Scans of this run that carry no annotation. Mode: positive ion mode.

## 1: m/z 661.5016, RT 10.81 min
* (194.1586, 36)
* (216.0602, 70)
* (298.2515, 35)
* (337.2359, 957)
* (338.2375, 292)
* (347.2563, 145)
* (348.2552, 69)
* (458.2891, 38)
* (524.4997, 108)
* (557.2615, 44)
* (596.1741, 37)
* (639.8557, 44)
* (659.4918, 65)
* (661.5027, 999)

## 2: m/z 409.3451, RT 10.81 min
* (107.0860, 268)
* (109.1031, 255)
* (135.1210, 180)
* (137.0936, 205)
* (149.1025, 155)
* (151.1495, 146)
* (163.1491, 180)
* (177.1631, 184)
* (203.1868, 247)
* (208.9997, 192)
* (300.2411, 180)
* (387.7758, 217)
* (388.2787, 226)
* (409.3440, 999)

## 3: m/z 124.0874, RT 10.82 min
* (123.0704, 68)
* (123.0908, 204)
* (124.0408, 164)
* (124.0867, 999)

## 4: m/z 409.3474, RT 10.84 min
* (97.1019, 155)
* (149.1249, 238)
* (203.1820, 218)
* (215.1805, 155)
* (227.1845, 165)
* (245.2240, 175)
* (257.2381, 155)
* (273.1198, 170)
* (299.2412, 199)
* (341.3081, 194)
* (387.2896, 213)
* (391.3307, 199)
* (407.3636, 291)
* (409.3465, 999)

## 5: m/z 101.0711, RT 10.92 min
* (98.0086, 509)
* (101.0713, 999)

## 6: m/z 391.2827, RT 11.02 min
* (147.0706, 76)
* (164.1526, 172)
* (196.9612, 92)
* (252.8329, 104)
* (257.2522, 96)
* (260.8465, 80)
* (279.0312, 120)
* (326.0725, 92)
* (332.2367, 88)
* (347.8231, 92)
* (351.0985, 64)
* (387.1479, 64)
* (389.2567, 164)
* (391.2881, 999)

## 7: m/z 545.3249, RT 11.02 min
* (114.0381, 38)
* (174.9533, 59)
* (200.8660, 40)
* (257.1868, 48)
* (272.0055, 50)
* (337.8922, 45)
* (362.3193, 45)
* (379.1259, 46)
* (416.8163, 40)
* (467.1128, 48)
* (506.0974, 42)
* (543.3849, 133)
* (543.4316, 74)
* (545.3250, 999)

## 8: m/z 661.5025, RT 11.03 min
* (151.0795, 51)
* (198.0909, 47)
* (294.2792, 61)
* (319.2334, 56)
* (321.1786, 48)
* (337.2335, 115)
* (355.0990, 59)
* (522.4838, 302)
* (522.8960, 65)
* (523.4822, 67)
* (524.5089, 48)
* (619.3875, 53)
* (641.2051, 50)
* (661.5014, 999)

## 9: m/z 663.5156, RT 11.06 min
* (90.9767, 63)
* (143.0908, 61)
* (257.2328, 59)
* (337.2397, 158)
* (522.4846, 550)
* (523.4940, 170)
* (524.5051, 133)
* (525.5106, 119)
* (597.4157, 63)
* (631.1626, 122)
* (661.3809, 130)
* (661.4324, 141)
* (661.5058, 884)
* (663.5109, 999)

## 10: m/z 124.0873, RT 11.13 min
* (85.0392, 44)
* (124.0868, 999)

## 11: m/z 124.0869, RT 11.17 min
* (115.9656, 43)
* (124.0879, 999)

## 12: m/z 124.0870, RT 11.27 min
* (107.0572, 46)
* (124.0879, 999)

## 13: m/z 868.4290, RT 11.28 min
* (501.3697, 74)
* (502.3727, 57)
* (503.3429, 53)
* (561.3959, 79)
* (562.3913, 73)
* (622.4025, 127)
* (624.3857, 199)
* (668.3690, 46)
* (669.3665, 37)
* (684.4138, 55)
* (806.4238, 113)
* (807.4197, 80)
* (824.4271, 36)
* (868.4307, 999)

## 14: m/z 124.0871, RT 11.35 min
* (123.0932, 212)
* (124.0399, 277)
* (124.0877, 999)

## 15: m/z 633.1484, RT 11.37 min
* (223.0603, 35)
* (225.0399, 25)
* (283.0454, 25)
* (287.0056, 31)
* (301.0635, 20)
* (345.1493, 20)
* (356.0509, 19)
* (357.0716, 24)
* (372.1004, 20)
* (373.1122, 38)
* (447.1221, 19)
* (494.4985, 43)
* (609.2207, 20)
* (633.1509, 999)

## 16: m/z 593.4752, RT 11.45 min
* (107.0839, 48)
* (139.1078, 47)
* (175.0725, 52)
* (181.0163, 62)
* (226.1206, 53)
* (299.0674, 53)
* (321.2438, 93)
* (462.4175, 62)
* (573.5031, 50)
* (590.4843, 82)
* (591.3694, 68)
* (591.4070, 83)
* (591.4637, 58)
* (593.4736, 999)

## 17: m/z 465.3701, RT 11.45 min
* (99.9840, 99)
* (111.1206, 102)
* (148.1073, 88)
* (196.9207, 88)
* (203.0144, 91)
* (235.1713, 113)
* (261.0942, 91)
* (282.1285, 117)
* (395.2327, 106)
* (419.2897, 106)
* (424.2243, 102)
* (435.3558, 201)
* (463.3575, 717)
* (465.3696, 999)

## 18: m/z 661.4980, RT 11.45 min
* (89.0403, 32)
* (108.0845, 30)
* (135.1167, 33)
* (136.1083, 35)
* (137.1368, 25)
* (391.2716, 24)
* (402.2406, 28)
* (505.8645, 33)
* (522.4825, 25)
* (639.7891, 36)
* (657.4659, 25)
* (658.2327, 23)
* (659.3547, 28)
* (661.4975, 999)

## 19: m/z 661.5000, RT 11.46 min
* (151.0829, 27)
* (151.1117, 23)
* (248.0410, 24)
* (348.7812, 22)
* (367.0175, 27)
* (369.3539, 25)
* (587.7773, 38)
* (623.4776, 27)
* (658.3494, 32)
* (659.3257, 26)
* (659.4241, 33)
* (659.4470, 37)
* (659.5192, 25)
* (661.4988, 999)

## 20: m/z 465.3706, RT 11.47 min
* (125.1015, 73)
* (173.0105, 67)
* (190.8992, 67)
* (197.0815, 91)
* (218.0483, 73)
* (422.3130, 82)
* (426.3405, 88)
* (433.3483, 82)
* (447.3849, 70)
* (461.3767, 70)
* (462.4027, 105)
* (463.2577, 67)
* (463.3469, 453)
* (465.3730, 999)

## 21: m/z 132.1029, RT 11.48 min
* (86.0960, 946)
* (89.0004, 88)
* (115.9649, 103)
* (132.1042, 999)

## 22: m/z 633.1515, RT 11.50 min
* (81.0688, 53)
* (85.0668, 60)
* (150.0513, 50)
* (158.9619, 57)
* (247.8853, 52)
* (269.0013, 57)
* (285.0169, 103)
* (301.0710, 78)
* (348.9333, 58)
* (355.2619, 58)
* (357.0637, 55)
* (494.4841, 63)
* (630.4644, 57)
* (633.1519, 999)

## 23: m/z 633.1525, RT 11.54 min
* (164.9841, 64)
* (226.0336, 57)
* (297.2145, 114)
* (372.1101, 81)
* (373.0916, 112)
* (425.3165, 70)
* (432.0928, 66)
* (446.1126, 62)
* (490.2899, 59)
* (494.4893, 99)
* (571.3535, 75)
* (573.2600, 59)
* (630.4714, 66)
* (633.1501, 999)

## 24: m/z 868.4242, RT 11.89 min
* (501.3739, 69)
* (503.3488, 132)
* (561.3898, 127)
* (622.4074, 208)
* (623.4150, 77)
* (624.3943, 159)
* (625.3810, 80)
* (746.4016, 81)
* (806.4475, 114)
* (807.4177, 72)
* (808.4412, 68)
* (824.4469, 108)
* (825.4440, 106)
* (868.4289, 999)

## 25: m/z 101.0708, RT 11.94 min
* (98.0098, 123)
* (101.0721, 999)

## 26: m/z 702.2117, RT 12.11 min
* (223.0649, 569)
* (225.0468, 690)
* (281.0514, 478)
* (285.0098, 508)
* (299.0649, 882)
* (355.0693, 993)
* (356.0693, 608)
* (357.0665, 371)
* (359.0304, 443)
* (371.0996, 999)
* (372.0984, 316)
* (373.0953, 309)
* (445.1135, 628)
* (446.1142, 322)

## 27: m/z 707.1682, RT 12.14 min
* (223.0656, 21)
* (225.0426, 18)
* (299.0655, 19)
* (355.0691, 24)
* (357.0697, 15)
* (359.0261, 15)
* (371.1019, 38)
* (372.0979, 14)
* (373.0974, 32)
* (431.0736, 15)
* (447.1188, 19)
* (566.5438, 22)
* (705.4849, 15)
* (707.1696, 999)

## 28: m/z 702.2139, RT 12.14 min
* (223.0628, 518)
* (225.0431, 289)
* (281.0497, 232)
* (285.0079, 342)
* (297.0828, 266)
* (299.0652, 662)
* (355.0757, 365)
* (356.0669, 235)
* (359.0306, 269)
* (371.1044, 999)
* (372.1004, 232)
* (445.1140, 354)
* (446.1245, 470)
* (702.2123, 246)

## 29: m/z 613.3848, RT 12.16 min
* (117.0978, 47)
* (133.0962, 90)
* (214.1382, 55)
* (237.2307, 41)
* (257.0838, 55)
* (283.2659, 42)
* (351.3021, 67)
* (469.3581, 62)
* (571.3566, 47)
* (611.3437, 82)
* (611.4288, 70)
* (611.4971, 56)
* (611.5442, 179)
* (613.3862, 999)

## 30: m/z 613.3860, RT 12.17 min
* (81.0283, 38)
* (211.8575, 45)
* (243.9454, 41)
* (351.2973, 47)
* (386.2659, 37)
* (400.2559, 38)
* (456.4116, 38)
* (549.1662, 38)
* (572.3813, 55)
* (574.7344, 37)
* (596.4683, 39)
* (611.3619, 65)
* (611.4185, 76)
* (613.3839, 999)

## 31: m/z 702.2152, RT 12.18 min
* (153.1346, 271)
* (223.0579, 523)
* (224.0643, 337)
* (225.0424, 505)
* (285.0147, 463)
* (299.0646, 559)
* (300.0695, 277)
* (355.0691, 999)
* (357.0717, 289)
* (359.0290, 885)
* (371.0996, 963)
* (372.0947, 590)
* (429.0919, 439)
* (445.1203, 782)

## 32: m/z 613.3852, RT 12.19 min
* (166.1330, 97)
* (231.2083, 85)
* (257.0839, 72)
* (291.1721, 97)
* (294.1896, 80)
* (333.2894, 70)
* (337.0356, 72)
* (572.3585, 92)
* (593.5200, 75)
* (594.4423, 85)
* (609.1105, 77)
* (611.4125, 112)
* (611.5438, 95)
* (613.3839, 999)

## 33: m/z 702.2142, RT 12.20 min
* (117.0844, 340)
* (167.0525, 514)
* (225.0413, 630)
* (297.0826, 362)
* (299.0641, 789)
* (355.0765, 999)
* (356.0714, 369)
* (359.0206, 405)
* (371.0969, 724)
* (372.1020, 492)
* (373.0981, 348)
* (429.0837, 767)
* (445.1226, 572)
* (566.5471, 630)

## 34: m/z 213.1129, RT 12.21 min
* (104.0516, 52)
* (173.0954, 87)
* (189.1530, 130)
* (213.1144, 999)

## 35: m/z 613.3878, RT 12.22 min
* (284.8147, 149)
* (409.7770, 136)
* (425.4086, 131)
* (436.2636, 136)
* (449.6784, 145)
* (481.7097, 145)
* (502.3032, 127)
* (502.3587, 127)
* (595.4496, 240)
* (610.0140, 158)
* (610.3614, 158)
* (611.4308, 303)
* (611.5247, 357)
* (613.3882, 999)

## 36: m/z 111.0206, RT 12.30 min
* (88.0047, 760)
* (97.0108, 999)
* (97.0884, 204)
* (100.0134, 931)
* (106.0141, 976)
* (109.0189, 477)

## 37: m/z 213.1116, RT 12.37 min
* (112.0762, 999)
* (139.1163, 589)
* (152.0451, 743)
* (172.9848, 871)

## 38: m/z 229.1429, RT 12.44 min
* (82.0487, 41)
* (145.9391, 44)
* (163.9508, 37)
* (171.0816, 37)
* (181.9591, 31)
* (184.8461, 48)
* (184.8664, 44)
* (184.8891, 155)
* (185.0368, 56)
* (185.8481, 37)
* (186.9797, 85)
* (205.0047, 70)
* (213.0797, 58)
* (229.1409, 999)

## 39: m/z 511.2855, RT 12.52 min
* (84.0901, 47)
* (142.9396, 999)
* (162.9455, 42)
* (191.9176, 53)
* (288.8516, 42)
* (413.2660, 48)
* (419.0346, 48)
* (488.6910, 50)
* (493.3192, 65)
* (508.5364, 155)
* (508.5757, 60)
* (508.6098, 65)
* (509.5452, 296)
* (511.2849, 100)

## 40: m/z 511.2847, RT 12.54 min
* (85.0636, 67)
* (93.0690, 67)
* (101.0605, 82)
* (142.9182, 87)
* (142.9398, 999)
* (271.9257, 58)
* (285.1720, 80)
* (467.7094, 56)
* (468.3023, 40)
* (492.5456, 42)
* (508.3731, 45)
* (508.5499, 283)
* (509.3253, 91)
* (509.5405, 62)

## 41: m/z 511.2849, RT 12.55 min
* (135.1197, 49)
* (142.9393, 999)
* (160.9535, 90)
* (171.9993, 49)
* (195.1402, 49)
* (338.1305, 63)
* (423.2733, 53)
* (491.1933, 56)
* (508.2985, 54)
* (508.3396, 49)
* (508.4865, 58)
* (508.5525, 176)
* (509.5494, 165)
* (511.2773, 165)

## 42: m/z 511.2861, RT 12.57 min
* (80.9384, 45)
* (90.9792, 56)
* (142.9381, 999)
* (153.1020, 40)
* (219.8687, 43)
* (283.2544, 46)
* (308.8115, 41)
* (339.2963, 52)
* (471.4016, 38)
* (474.2438, 43)
* (508.5455, 119)
* (509.5088, 87)
* (509.5483, 89)
* (511.2834, 243)

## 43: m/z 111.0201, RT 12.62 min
* (88.0050, 839)
* (97.0104, 999)
* (106.0140, 285)
* (109.0118, 210)

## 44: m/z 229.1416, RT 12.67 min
* (130.9656, 47)
* (145.9578, 72)
* (171.0956, 55)
* (186.9793, 50)
* (187.0522, 37)
* (187.2193, 45)
* (188.9052, 97)
* (189.1149, 30)
* (190.1003, 59)
* (210.1133, 40)
* (211.1327, 50)
* (229.1434, 999)

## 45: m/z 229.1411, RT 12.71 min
* (119.9686, 109)
* (121.9694, 71)
* (163.9621, 71)
* (182.9015, 119)
* (188.9710, 58)
* (189.9775, 88)
* (229.1435, 999)

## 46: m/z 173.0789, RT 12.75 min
* (116.9717, 99)
* (130.0606, 253)
* (130.0889, 86)
* (131.0659, 103)
* (141.8358, 47)
* (146.0985, 167)
* (158.0786, 73)
* (173.0791, 999)

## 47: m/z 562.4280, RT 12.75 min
* (173.0875, 75)
* (294.1183, 157)
* (295.1183, 122)
* (308.1274, 203)
* (367.8907, 75)
* (392.2223, 203)
* (394.8766, 93)
* (435.2678, 80)
* (543.4869, 84)
* (559.1154, 86)
* (559.3794, 141)
* (559.5161, 318)
* (560.5146, 195)
* (562.4239, 999)

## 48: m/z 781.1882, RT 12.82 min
* (119.0839, 19)
* (226.0451, 25)
* (285.0108, 36)
* (297.0826, 19)
* (299.0579, 28)
* (346.9871, 18)
* (355.0656, 36)
* (356.0721, 27)
* (357.0608, 54)
* (359.0286, 34)
* (371.1033, 62)
* (372.1106, 30)
* (373.0957, 19)
* (781.1895, 999)

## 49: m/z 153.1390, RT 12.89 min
* (107.0562, 128)
* (109.0725, 89)
* (121.0176, 59)
* (153.1367, 999)

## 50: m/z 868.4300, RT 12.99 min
* (501.3676, 115)
* (502.3705, 116)
* (503.3615, 149)
* (561.3885, 304)
* (562.4072, 116)
* (622.4114, 195)
* (623.4103, 94)
* (624.3973, 123)
* (635.4018, 92)
* (666.2297, 111)
* (806.4254, 198)
* (825.4612, 129)
* (851.4186, 94)
* (868.4219, 999)

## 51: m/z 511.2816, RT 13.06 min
* (142.9383, 999)
* (143.9382, 147)
* (144.9399, 96)
* (160.9499, 293)
* (207.1730, 82)
* (236.2333, 119)
* (272.0092, 119)
* (278.8028, 119)
* (284.8194, 105)
* (300.2574, 96)
* (352.7744, 105)
* (418.8415, 124)
* (508.5594, 197)
* (508.5994, 174)

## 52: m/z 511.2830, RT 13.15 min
* (107.9668, 99)
* (142.9389, 999)
* (147.0516, 85)
* (161.1334, 81)
* (170.9184, 88)
* (210.2156, 131)
* (277.8879, 134)
* (345.2927, 81)
* (422.8074, 95)
* (491.3813, 102)
* (508.5398, 148)
* (508.5878, 184)
* (509.5818, 166)
* (511.2803, 138)

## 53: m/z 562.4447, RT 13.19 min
* (96.0879, 96)
* (162.0528, 152)
* (281.1103, 124)
* (448.4006, 112)
* (521.3813, 143)
* (548.4192, 515)
* (549.4159, 109)
* (559.1560, 105)
* (559.3866, 301)
* (559.5127, 487)
* (559.8781, 102)
* (560.1259, 183)
* (560.5044, 316)
* (562.4432, 999)

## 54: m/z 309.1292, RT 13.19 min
* (162.9990, 108)
* (168.0282, 118)
* (168.0998, 108)
* (186.1617, 77)
* (261.0692, 122)
* (281.1512, 158)
* (291.2530, 99)
* (307.1677, 190)
* (309.1328, 999)

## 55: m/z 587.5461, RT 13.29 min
* (101.0711, 27)
* (202.1242, 31)
* (203.1808, 24)
* (251.0480, 23)
* (293.0841, 28)
* (468.3575, 24)
* (470.3004, 28)
* (573.1571, 25)
* (574.4091, 32)
* (574.4375, 50)
* (576.4369, 24)
* (584.5056, 103)
* (585.4825, 159)
* (587.5448, 999)

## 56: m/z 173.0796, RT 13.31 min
* (156.0954, 101)
* (173.0787, 999)

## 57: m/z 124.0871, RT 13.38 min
* (83.0547, 29)
* (124.0880, 999)

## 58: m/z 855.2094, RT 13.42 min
* (287.0015, 30)
* (299.0613, 57)
* (301.0559, 28)
* (355.0630, 36)
* (356.0720, 34)
* (357.0700, 36)
* (371.1047, 29)
* (372.1065, 33)
* (429.0976, 43)
* (430.0966, 34)
* (519.1412, 32)
* (850.7104, 26)
* (852.2652, 24)
* (855.2089, 999)

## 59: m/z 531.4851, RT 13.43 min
* (101.0682, 90)
* (158.9675, 79)
* (165.0904, 79)
* (180.1120, 71)
* (201.8598, 90)
* (226.9528, 152)
* (294.9295, 71)
* (357.1895, 90)
* (377.0318, 71)
* (424.6670, 68)
* (525.8118, 79)
* (529.2128, 71)
* (529.2567, 96)
* (531.4838, 999)

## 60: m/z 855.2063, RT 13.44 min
* (285.0167, 29)
* (287.1940, 38)
* (300.0666, 51)
* (355.0810, 61)
* (356.0670, 30)
* (360.0371, 28)
* (371.1034, 67)
* (373.1011, 43)
* (426.9479, 30)
* (446.1133, 40)
* (605.4994, 29)
* (709.2919, 36)
* (852.2548, 28)
* (855.2098, 999)

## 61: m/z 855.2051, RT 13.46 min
* (300.0594, 59)
* (341.0257, 44)
* (355.0667, 37)
* (356.0787, 74)
* (361.0243, 37)
* (371.1064, 90)
* (373.0983, 65)
* (484.9048, 32)
* (609.3867, 31)
* (731.9294, 36)
* (811.8401, 36)
* (825.1147, 41)
* (851.5796, 56)
* (855.2076, 999)

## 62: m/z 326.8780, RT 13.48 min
* (90.9756, 999)
* (158.9634, 842)
* (184.8921, 108)
* (228.0459, 112)
* (232.9131, 104)
* (239.9680, 116)
* (243.8830, 132)
* (251.9084, 136)
* (261.8336, 116)
* (261.8968, 534)
* (263.8879, 473)
* (270.0356, 177)
* (279.9140, 217)
* (281.8988, 269)

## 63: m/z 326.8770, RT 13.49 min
* (90.9772, 999)
* (158.9653, 543)
* (183.0639, 122)
* (212.8798, 122)
* (233.8992, 130)
* (237.9134, 122)
* (243.8895, 213)
* (261.8920, 313)
* (262.8963, 165)
* (268.1558, 178)
* (279.9028, 139)
* (283.1463, 122)
* (283.9382, 174)
* (325.1971, 122)

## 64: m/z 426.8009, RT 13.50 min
* (90.9752, 999)
* (120.0863, 252)
* (163.0003, 329)
* (163.1134, 274)
* (163.1506, 450)
* (165.0925, 922)
* (167.0822, 274)
* (177.0932, 692)
* (205.1268, 263)
* (289.2157, 351)
* (332.2650, 296)
* (359.0138, 307)
* (425.2118, 406)
* (425.2865, 626)

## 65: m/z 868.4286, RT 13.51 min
* (492.2563, 82)
* (527.3465, 93)
* (561.3807, 180)
* (564.3509, 84)
* (593.2770, 73)
* (622.4070, 90)
* (624.3749, 136)
* (806.4267, 108)
* (807.4360, 100)
* (824.4343, 98)
* (825.4479, 106)
* (865.6114, 100)
* (866.6076, 144)
* (868.4319, 999)

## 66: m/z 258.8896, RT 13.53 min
* (84.0799, 145)
* (90.9746, 999)
* (121.0794, 105)
* (147.0155, 133)
* (188.1288, 117)
* (190.9001, 177)
* (200.1220, 117)
* (236.0222, 72)
* (241.0953, 129)
* (257.1269, 85)

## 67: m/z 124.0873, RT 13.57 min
* (82.0628, 35)
* (124.0878, 999)

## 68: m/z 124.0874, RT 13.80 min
* (123.0917, 158)
* (123.8989, 42)
* (124.0880, 999)

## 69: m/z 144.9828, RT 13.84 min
* (114.9556, 56)
* (117.9806, 80)
* (121.9457, 24)
* (121.9660, 999)
* (123.9645, 68)
* (131.9600, 72)
* (144.9804, 682)

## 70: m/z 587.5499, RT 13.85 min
* (200.0691, 34)
* (250.8567, 55)
* (256.0992, 31)
* (256.9121, 45)
* (344.2957, 34)
* (355.0362, 30)
* (409.2668, 33)
* (412.8976, 49)
* (435.0003, 31)
* (543.2587, 38)
* (576.4509, 137)
* (584.4637, 41)
* (585.5253, 31)
* (587.5491, 999)

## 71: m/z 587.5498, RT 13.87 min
* (148.8745, 39)
* (174.0900, 46)
* (202.1251, 59)
* (226.9617, 48)
* (237.1938, 36)
* (267.1120, 49)
* (352.9968, 35)
* (419.0020, 39)
* (420.7866, 36)
* (432.4019, 30)
* (549.3947, 43)
* (576.3101, 39)
* (576.4461, 281)
* (587.5526, 999)

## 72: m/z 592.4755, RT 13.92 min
* (184.9015, 48)
* (217.1452, 73)
* (231.0925, 47)
* (298.9731, 48)
* (310.3094, 54)
* (496.7756, 45)
* (576.3936, 83)
* (576.4393, 411)
* (577.4531, 281)
* (578.4397, 91)
* (589.4265, 53)
* (589.5511, 128)
* (590.4774, 349)
* (592.4760, 999)

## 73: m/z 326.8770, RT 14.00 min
* (90.9767, 777)
* (158.9660, 999)
* (189.0243, 110)
* (190.9033, 200)
* (228.8978, 84)
* (238.8916, 110)
* (262.8922, 87)
* (263.8974, 132)
* (278.9758, 70)
* (279.9088, 186)
* (284.8175, 84)
* (285.1493, 68)
* (287.0159, 70)
* (325.2080, 155)

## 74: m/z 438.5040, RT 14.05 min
* (101.0737, 94)
* (134.0144, 41)
* (174.9904, 69)
* (185.0067, 66)
* (193.0863, 33)
* (232.0252, 94)
* (256.8546, 88)
* (267.1168, 52)
* (297.0639, 50)
* (300.2956, 58)
* (369.0908, 44)
* (372.1657, 61)
* (395.2245, 50)
* (438.5033, 999)

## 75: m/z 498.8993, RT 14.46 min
* (134.9012, 85)
* (158.0168, 89)
* (158.9640, 660)
* (163.0037, 110)
* (176.0039, 85)
* (226.8395, 127)
* (226.9547, 999)
* (230.9890, 106)
* (252.8745, 123)
* (284.8167, 123)
* (298.9705, 106)
* (362.8984, 119)
* (362.9335, 330)
* (388.8434, 93)

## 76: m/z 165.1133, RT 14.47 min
* (83.0593, 92)
* (119.9787, 55)
* (124.0858, 492)
* (125.0832, 107)
* (147.0851, 103)
* (148.0858, 165)
* (148.8714, 40)
* (165.1112, 999)

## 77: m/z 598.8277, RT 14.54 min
* (90.9759, 120)
* (158.9660, 214)
* (185.8848, 82)
* (191.0698, 69)
* (226.8982, 145)
* (226.9509, 999)
* (229.9485, 82)
* (294.9410, 120)
* (327.2227, 72)
* (328.9089, 69)
* (362.9261, 306)
* (415.7830, 76)
* (430.9141, 290)
* (462.8886, 88)

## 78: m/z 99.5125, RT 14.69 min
* (74.9381, 28)
* (78.9988, 41)
* (87.0065, 35)
* (88.0049, 371)
* (89.0022, 87)
* (90.0053, 34)
* (94.9416, 21)
* (96.0097, 22)
* (97.0097, 999)
* (98.0071, 86)

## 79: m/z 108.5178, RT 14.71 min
* (86.0056, 206)
* (87.0043, 354)
* (89.0079, 164)
* (94.9445, 169)
* (95.0085, 122)
* (96.0095, 534)
* (97.0089, 254)
* (98.0160, 999)
* (99.9512, 132)
* (104.0167, 196)
* (105.0121, 153)
* (106.0142, 502)

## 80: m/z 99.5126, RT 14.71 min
* (74.9380, 48)
* (78.9984, 38)
* (87.0053, 90)
* (88.0058, 390)
* (89.0030, 48)
* (92.9469, 31)
* (96.0084, 54)
* (97.0101, 999)
* (97.1257, 25)
* (98.0089, 60)

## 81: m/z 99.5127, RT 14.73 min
* (77.9994, 78)
* (79.0000, 52)
* (80.9855, 24)
* (82.9944, 21)
* (87.0037, 450)
* (88.0042, 374)
* (88.0787, 23)
* (89.0018, 44)
* (90.9470, 47)
* (96.0096, 485)
* (96.0415, 40)
* (96.9723, 30)
* (97.0099, 999)
* (98.0062, 68)

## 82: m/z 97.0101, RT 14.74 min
* (86.0064, 560)
* (87.0041, 999)
* (90.9464, 159)
* (95.0137, 439)
* (95.0305, 242)

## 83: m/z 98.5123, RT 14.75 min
* (77.9992, 68)
* (82.0481, 24)
* (86.0070, 83)
* (86.9462, 21)
* (87.0045, 871)
* (88.0058, 49)
* (90.9466, 61)
* (95.0116, 150)
* (96.0094, 999)
* (97.0086, 125)

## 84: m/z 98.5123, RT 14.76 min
* (77.9989, 93)
* (86.0065, 82)
* (87.0044, 999)
* (88.0062, 39)
* (90.9471, 37)
* (95.0120, 58)
* (96.0095, 818)
* (97.0103, 91)

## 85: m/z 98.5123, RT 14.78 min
* (77.9990, 83)
* (86.0072, 93)
* (87.0044, 999)
* (90.9491, 43)
* (95.0119, 68)
* (96.0093, 812)
* (97.0109, 45)

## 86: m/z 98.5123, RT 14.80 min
* (77.9990, 50)
* (82.9983, 24)
* (86.0075, 67)
* (87.0042, 818)
* (90.9469, 29)
* (95.0114, 52)
* (96.0096, 999)
* (97.0101, 37)

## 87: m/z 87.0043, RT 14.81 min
* (76.9966, 107)
* (87.0045, 999)

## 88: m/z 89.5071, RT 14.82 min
* (77.9991, 44)
* (86.0064, 105)
* (87.0043, 999)

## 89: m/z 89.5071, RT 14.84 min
* (77.9988, 83)
* (86.0061, 115)
* (87.0041, 999)

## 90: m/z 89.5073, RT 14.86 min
* (77.9995, 75)
* (86.0061, 94)
* (87.0042, 999)
* (88.0060, 24)

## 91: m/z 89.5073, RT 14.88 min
* (77.9993, 85)
* (86.0059, 75)
* (87.0043, 999)

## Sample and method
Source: Mus musculus
Acquired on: maXis
This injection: health: NASH, HCC; strain: C57Bl/6; method: reverse phase C18, ESI positive, maXis Impact HD; time: 6 months; material: feces; extract: ethanol-water (9:1); antibiotics: none; treatment: normal chow diet
Project: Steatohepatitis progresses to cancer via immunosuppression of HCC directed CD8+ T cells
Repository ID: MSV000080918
